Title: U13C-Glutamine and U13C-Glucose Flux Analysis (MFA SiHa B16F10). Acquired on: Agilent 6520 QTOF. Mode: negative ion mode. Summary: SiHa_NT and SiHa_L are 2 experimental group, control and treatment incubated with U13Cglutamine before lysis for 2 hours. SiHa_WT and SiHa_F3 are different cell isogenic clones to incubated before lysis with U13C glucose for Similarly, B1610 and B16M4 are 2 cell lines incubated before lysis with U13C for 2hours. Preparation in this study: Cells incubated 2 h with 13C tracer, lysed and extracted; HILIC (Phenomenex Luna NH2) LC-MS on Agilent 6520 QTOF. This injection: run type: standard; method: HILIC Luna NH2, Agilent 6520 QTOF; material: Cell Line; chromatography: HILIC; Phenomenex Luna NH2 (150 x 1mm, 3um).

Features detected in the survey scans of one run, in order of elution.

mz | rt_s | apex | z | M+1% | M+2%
261.131 | 1819 | 9.5e2 | - | - | -
293.892 | 1820 | 1.9e3 | - | - | -
348.152 | 1820 | 1.1e3 | - | - | -
270.943 | 1820 | 1.1e3 | - | - | -
273.101 | 1820 | 1.0e3 | - | - | -
412.827 | 1821 | 1.2e3 | - | - | -
406.160 | 1822 | 2.1e3 | - | - | -
599.230 | 1822 | 1.4e3 | - | - | -
463.325 | 1823 | 1.2e3 | - | - | -
333.270 | 1823 | 1.0e3 | - | - | -
257.084 | 1823 | 9.2e2 | - | - | -
174.065 | 1824 | 2.4e3 | - | - | -
120.034 | 1825 | 1.2e3 | - | - | -
186.977 | 1826 | 1.5e3 | - | - | -
335.144 | 1826 | 1.1e3 | - | - | -
410.240 | 1826 | 1.0e3 | - | - | -
277.122 | 1827 | 2.0e3 | - | - | -
234.083 | 1827 | 1.6e3 | - | - | -
274.885 | 1828 | 1.6e3 | - | - | -
367.243 | 1828 | 1.5e3 | - | - | -
445.218 | 1828 | 1.0e3 | - | - | -
465.158 | 1829 | 1.7e3 | - | - | -
234.927 | 1829 | 1.5e3 | - | - | -
327.029 | 1829 | 1.5e3 | - | - | -
365.114 | 1829 | 1.2e3 | - | - | -
225.076 | 1830 | 1.5e3 | - | - | -
157.125 | 1830 | 1.2e3 | - | - | -
261.061 | 1830 | 1.1e3 | - | - | -
681.531 | 1831 | 2.0e3 | 1 | 42 | -
265.004 | 1831 | 1.5e3 | - | - | -
351.097 | 1831 | 1.4e3 | - | - | -
337.903 | 1831 | 1.2e3 | - | - | -
250.077 | 1831 | 1.1e3 | - | - | -
261.127 | 1831 | 1.1e3 | - | - | -
171.141 | 1831 | 9.8e2 | - | - | -
212.083 | 1832 | 1.3e3 | - | - | -
293.894 | 1833 | 1.5e3 | - | - | -
585.352 | 1833 | 1.3e3 | - | - | -
443.130 | 1833 | 1.2e3 | - | - | -
258.924 | 1834 | 1.6e3 | - | - | -
262.078 | 1834 | 1.3e3 | - | - | -
335.904 | 1834 | 1.2e3 | - | - | -
525.341 | 1834 | 1.2e3 | - | - | -
402.186 | 1834 | 1.0e3 | - | - | -
320.160 | 1834 | 9.8e2 | - | - | -
194.061 | 1835 | 9.8e2 | - | - | -
352.153 | 1835 | 9.3e2 | - | - | -
290.065 | 1836 | 2.1e3 | - | - | -
367.360 | 1836 | 1.1e3 | - | - | -
293.117 | 1836 | 1.0e3 | - | - | -
600.237 | 1836 | 9.2e2 | - | - | -
406.164 | 1837 | 2.4e3 | - | - | -
233.049 | 1837 | 1.8e3 | - | - | -
258.927 | 1837 | 1.4e3 | - | - | -
356.995 | 1837 | 1.1e3 | - | - | -
276.106 | 1838 | 1.6e3 | - | - | -
265.007 | 1838 | 1.5e3 | - | - | -
361.186 | 1839 | 1.5e3 | - | - | -
390.970 | 1839 | 1.5e3 | - | - | -
294.895 | 1841 | 1.2e3 | - | - | -
446.247 | 1841 | 1.1e3 | - | - | -
353.139 | 1842 | 1.6e3 | - | - | -
389.309 | 1843 | 2.4e3 | - | - | -
266.157 | 1844 | 1.2e3 | - | - | -
220.068 | 1845 | 1.9e3 | - | - | -
351.104 | 1845 | 1.2e3 | - | - | -
133.004 | 1845 | 9.3e2 | - | - | -
288.913 | 1846 | 1.6e3 | - | - | -
248.049 | 1847 | 9.2e2 | - | - | -
319.145 | 1848 | 1.3e3 | - | - | -
157.129 | 1849 | 1.3e3 | - | - | -
745.566 | 1849 | 1.1e3 | - | - | -
327.033 | 1850 | 1.4e3 | - | - | -
212.082 | 1850 | 1.4e3 | - | - | -
265.009 | 1850 | 1.2e3 | - | - | -
366.160 | 1850 | 1.0e3 | - | - | -
465.156 | 1851 | 2.1e3 | - | - | -
263.109 | 1851 | 1.8e3 | - | - | -
286.104 | 1851 | 1.5e3 | - | - | -
304.068 | 1852 | 1.1e3 | - | - | -
192.074 | 1853 | 1.8e3 | - | - | -
534.813 | 1853 | 1.5e3 | - | - | -
258.929 | 1853 | 1.2e3 | - | - | -
349.081 | 1853 | 1.2e3 | - | - | -
318.151 | 1855 | 2.3e3 | - | - | -
274.054 | 1855 | 1.1e3 | - | - | -
277.125 | 1856 | 1.7e3 | - | - | -
249.088 | 1856 | 1.0e3 | - | - | -
272.108 | 1857 | 2.0e3 | - | - | -
463.328 | 1858 | 1.5e3 | - | - | -
353.138 | 1858 | 1.2e3 | - | - | -
365.122 | 1858 | 1.0e3 | - | - | -
345.020 | 1859 | 1.5e3 | - | - | -
274.058 | 1859 | 1.2e3 | - | - | -
276.101 | 1859 | 1.2e3 | - | - | -
157.127 | 1859 | 1.2e3 | - | - | -
335.148 | 1859 | 1.1e3 | - | - | -
335.908 | 1859 | 9.6e2 | - | - | -
319.149 | 1859 | 9.5e2 | - | - | -
367.359 | 1859 | 9.2e2 | - | - | -
